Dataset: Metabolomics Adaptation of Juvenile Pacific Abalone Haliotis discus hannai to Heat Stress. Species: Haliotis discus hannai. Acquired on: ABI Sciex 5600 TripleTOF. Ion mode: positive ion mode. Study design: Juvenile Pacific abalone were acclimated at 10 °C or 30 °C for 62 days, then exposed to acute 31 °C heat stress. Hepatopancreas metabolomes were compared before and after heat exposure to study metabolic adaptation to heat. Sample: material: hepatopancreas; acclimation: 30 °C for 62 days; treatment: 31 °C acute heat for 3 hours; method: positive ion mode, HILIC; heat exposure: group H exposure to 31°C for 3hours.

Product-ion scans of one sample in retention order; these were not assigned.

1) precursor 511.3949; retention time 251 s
59.064:133 59.939:29 84.092:29 86.100:29 104.111:67 111.053:29 113.104:29 116.080:29 120.068:29 132.090:29 175.054:29 179.062:29 182.155:29 202.070:29 203.064:29 209.168:33 227.177:29 236.129:29 287.700:29 290.084:29 298.303:29 306.056:29 310.025:29 391.057:67 393.228:33 435.334:100 453.334:999 474.272:67

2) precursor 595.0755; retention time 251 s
103.036:172 104.110:172 118.090:201 127.034:172 140.070:401 156.036:201 162.026:201 163.088:172 177.995:803 223.080:172 236.158:172 257.148:401 292.079:172 295.067:201 299.129:172 301.064:401 317.026:401 318.913:172 330.109:172 332.111:172 357.074:172 361.095:172 368.017:172 374.051:172 438.159:172 440.091:201 456.037:999 478.262:201

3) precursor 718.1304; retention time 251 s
127.037:128 140.069:450 156.042:128 162.017:150 163.031:128 177.997:150 197.132:128 235.159:128 257.150:300 287.700:128 301.084:300 313.274:128 317.014:150 339.960:128 385.177:128 396.162:128 435.108:128 440.100:999 443.715:128 446.303:128 447.254:128 456.028:150 462.076:128 464.045:128 579.102:749 596.319:300 601.119:150 601.284:150

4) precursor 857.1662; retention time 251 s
257.141:39 273.115:33 283.263:33 301.045:39 418.121:39 434.083:39 440.082:77 449.771:33 456.166:33 462.061:33 484.199:33 509.252:33 516.004:33 520.575:33 533.216:33 551.170:33 557.190:33 573.145:33 574.108:39 577.311:33 578.503:33 579.102:999 581.400:33 601.102:39 623.010:33 718.149:116 718.292:39 740.164:39

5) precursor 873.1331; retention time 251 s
156.047:171 257.154:200 365.018:171 398.035:171 440.191:171 454.220:171 456.073:400 478.056:171 521.454:171 579.115:599 579.410:171 581.207:171 587.015:171 589.093:200 595.060:599 612.942:171 617.089:200 617.390:171 623.301:171 631.308:171 639.345:171 670.246:171 716.974:171 718.133:200 734.113:999 734.600:171 740.122:171 756.138:171

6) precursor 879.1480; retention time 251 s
257.150:500 417.230:428 456.052:500 459.067:428 462.055:500 535.210:428 546.097:428 573.118:428 581.620:428 592.143:428 593.245:428 595.105:999 601.091:999 617.072:428 621.212:428 623.112:428 677.333:428 681.013:428 700.863:428 712.155:500 716.248:428 721.130:428 728.091:428 734.086:500 740.126:999 762.205:500 873.151:500 873.329:500

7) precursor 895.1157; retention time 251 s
181.125:285 204.924:285 235.165:285 257.154:285 309.275:285 396.179:285 478.028:333 503.037:285 596.075:285 601.081:285 617.058:666 631.103:285 638.066:285 639.018:285 639.323:285 661.116:285 680.255:285 734.147:285 745.185:285 745.656:285 756.123:999 756.235:285 762.046:333 770.308:285 778.081:999 778.242:333 778.602:285 792.355:285

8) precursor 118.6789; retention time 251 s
42.037:21 58.070:473 59.073:999 60.082:258

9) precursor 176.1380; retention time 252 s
58.067:129 59.075:91 118.090:999

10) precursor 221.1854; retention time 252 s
60.083:35 104.110:999

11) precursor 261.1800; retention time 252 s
118.088:276 144.105:999 201.078:22

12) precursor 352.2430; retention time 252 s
118.088:999

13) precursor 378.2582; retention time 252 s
118.088:999 144.104:177 235.167:35

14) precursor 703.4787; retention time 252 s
118.088:62 235.165:999 352.242:965 469.312:74

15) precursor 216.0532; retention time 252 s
56.967:38 58.068:256 72.962:38 74.095:38 84.084:38 98.977:999 100.076:58 102.058:38 112.995:58 128.994:38 142.020:77 144.104:96 156.038:38 160.037:38 172.063:265 173.006:38

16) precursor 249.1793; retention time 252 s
58.068:113 59.076:50 118.093:999 132.104:63

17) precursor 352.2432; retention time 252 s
118.091:999

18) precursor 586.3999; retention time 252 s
118.088:82 235.167:999 352.242:45

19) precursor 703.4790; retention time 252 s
118.088:36 235.167:999 352.244:778 469.321:46

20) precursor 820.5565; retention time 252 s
118.088:35 235.163:589 352.242:999 469.321:785 586.385:43

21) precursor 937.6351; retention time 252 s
235.167:103 352.244:395 469.321:999 470.320:25 586.399:690 703.459:86 820.540:28

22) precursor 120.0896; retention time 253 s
58.068:999 59.077:287 118.090:73

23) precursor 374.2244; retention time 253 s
58.069:26 96.081:26 118.090:329 119.089:69 120.094:199 140.070:999 257.150:192

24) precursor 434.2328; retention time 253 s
118.088:31 140.070:169 200.079:109 218.086:31 243.125:31 257.148:62 273.161:46 317.154:999

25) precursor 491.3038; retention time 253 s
118.090:326 140.070:140 235.167:666 257.148:999

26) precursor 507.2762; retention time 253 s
140.069:109 156.045:690 235.165:30 257.148:999 273.124:595

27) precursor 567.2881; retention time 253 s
156.042:109 216.055:39 235.165:26 273.119:112 333.131:999 333.296:26 450.216:65

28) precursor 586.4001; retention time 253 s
118.088:40 235.167:999 352.242:40

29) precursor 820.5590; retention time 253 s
118.088:54 235.165:999 352.244:596 469.318:529 586.388:41

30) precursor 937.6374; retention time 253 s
235.167:163 352.242:365 469.318:999 470.320:21 586.392:700 703.470:105 704.477:21 820.536:37

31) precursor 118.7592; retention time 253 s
58.069:439 59.073:999 60.079:150

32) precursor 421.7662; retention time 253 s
58.068:443 59.073:916 60.078:130 119.092:92 188.107:54 246.151:999 360.193:32

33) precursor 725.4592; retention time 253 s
235.165:98 246.151:58 257.145:999 352.242:35 374.225:677 491.303:272

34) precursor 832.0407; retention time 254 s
118.097:88 235.165:264 247.153:88 257.147:881 281.044:176 295.110:88 304.681:88 352.252:353 353.252:88 355.069:176 363.229:264 363.727:176 364.253:88 374.219:353 375.215:88 421.769:529 422.263:999 422.757:176 469.318:264 479.793:88 480.310:571 480.803:722 481.327:353 491.296:949 492.309:88 538.841:353 539.347:353 539.833:176

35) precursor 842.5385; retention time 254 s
235.167:23 257.145:153 352.247:30 363.221:23 374.222:222 421.772:23 422.272:23 422.763:23 469.318:23 480.310:23 480.806:38 491.303:999 539.337:23 608.376:23

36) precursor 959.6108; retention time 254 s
235.169:31 257.147:78 352.247:47 374.230:104 469.309:31 491.303:999 608.376:535 725.469:170 842.530:47

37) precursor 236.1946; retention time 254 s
58.068:45 59.074:34 118.090:999 119.092:933

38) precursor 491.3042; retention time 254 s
118.090:66 119.091:66 140.069:114 257.147:999

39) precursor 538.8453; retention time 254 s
140.069:121 246.151:541 257.147:999 304.688:163

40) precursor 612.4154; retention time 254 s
118.093:54 144.104:72 223.082:36 235.167:950 246.154:492 261.179:999 283.043:54 304.686:36 305.191:36 352.247:72 355.075:89 356.068:54 357.061:102 378.250:54 417.029:36 491.044:36

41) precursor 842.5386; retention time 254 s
257.143:70 352.247:20 374.230:265 491.303:999 608.383:27

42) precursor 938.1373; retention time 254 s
235.167:266 236.168:34 352.244:539 353.247:93 374.227:20 469.315:999 470.320:352 471.329:20 491.299:85 586.395:646 587.399:496 703.462:287 704.461:147 705.473:20 820.544:104 821.546:63

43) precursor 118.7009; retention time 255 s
58.070:684 59.075:999 60.082:226

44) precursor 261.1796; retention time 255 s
58.068:122 59.073:91 118.087:277 119.094:30 144.105:999

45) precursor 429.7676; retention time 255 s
118.093:37 144.104:268 196.102:98 254.139:999

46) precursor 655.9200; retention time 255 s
156.045:635 209.061:60 222.843:60 246.030:60 246.149:281 246.811:60 254.119:60 257.138:70 273.122:877 273.819:60 304.696:907 305.189:140 311.990:60 352.242:70 362.819:60 363.229:999 363.733:210 365.120:60 366.689:60 374.235:60 388.239:60 390.232:60 421.758:140 422.217:70 460.299:60 477.288:60 480.258:60 576.416:60

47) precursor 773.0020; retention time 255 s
221.086:54 235.165:125 246.154:125 257.150:63 267.052:54 303.742:54 304.007:54 304.691:898 305.189:188 307.205:54 338.844:54 349.712:54 352.250:63 362.113:54 362.921:54 363.232:764 363.358:54 363.735:188 365.407:54 365.799:54 366.014:54 421.761:999 422.173:125 469.315:63 480.314:188 480.803:63 491.271:63 539.295:63

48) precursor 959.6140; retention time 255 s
257.141:49 363.232:62 374.225:151 421.775:49 422.269:25 480.283:25 491.296:999 492.287:25 608.376:430 725.458:110

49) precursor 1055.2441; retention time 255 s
118.088:57 235.165:461 236.173:76 257.145:38 352.242:676 353.239:199 469.315:999 470.326:337 471.314:38 491.287:198 586.398:982 587.396:546 588.418:38 608.376:95 703.462:570 704.480:342 705.488:57 820.540:393 821.546:273 822.557:38 937.618:237 938.604:158 939.624:38

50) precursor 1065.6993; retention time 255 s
235.167:130 236.175:98 352.239:359 353.239:98 374.235:98 469.318:556 470.323:311 491.293:302 586.395:999 587.399:287 597.393:98 608.390:130 655.920:242 656.431:98 703.474:649 704.473:205 714.451:229 714.959:130 725.450:163 772.993:184 820.536:197 821.546:130 831.529:98 842.539:223 937.631:163 938.634:130 959.604:254 1054.706:183

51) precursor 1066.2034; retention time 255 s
235.165:247 352.244:309 353.242:185 374.219:185 469.312:699 470.320:353 491.293:535 492.297:247 586.405:591 587.416:247 597.383:623 608.386:394 609.381:185 655.920:429 656.406:485 703.470:309 714.459:987 714.947:999 715.447:247 725.454:344 726.453:247 772.997:309 773.490:309 820.556:247 832.040:185 842.518:309 843.559:185 960.632:247
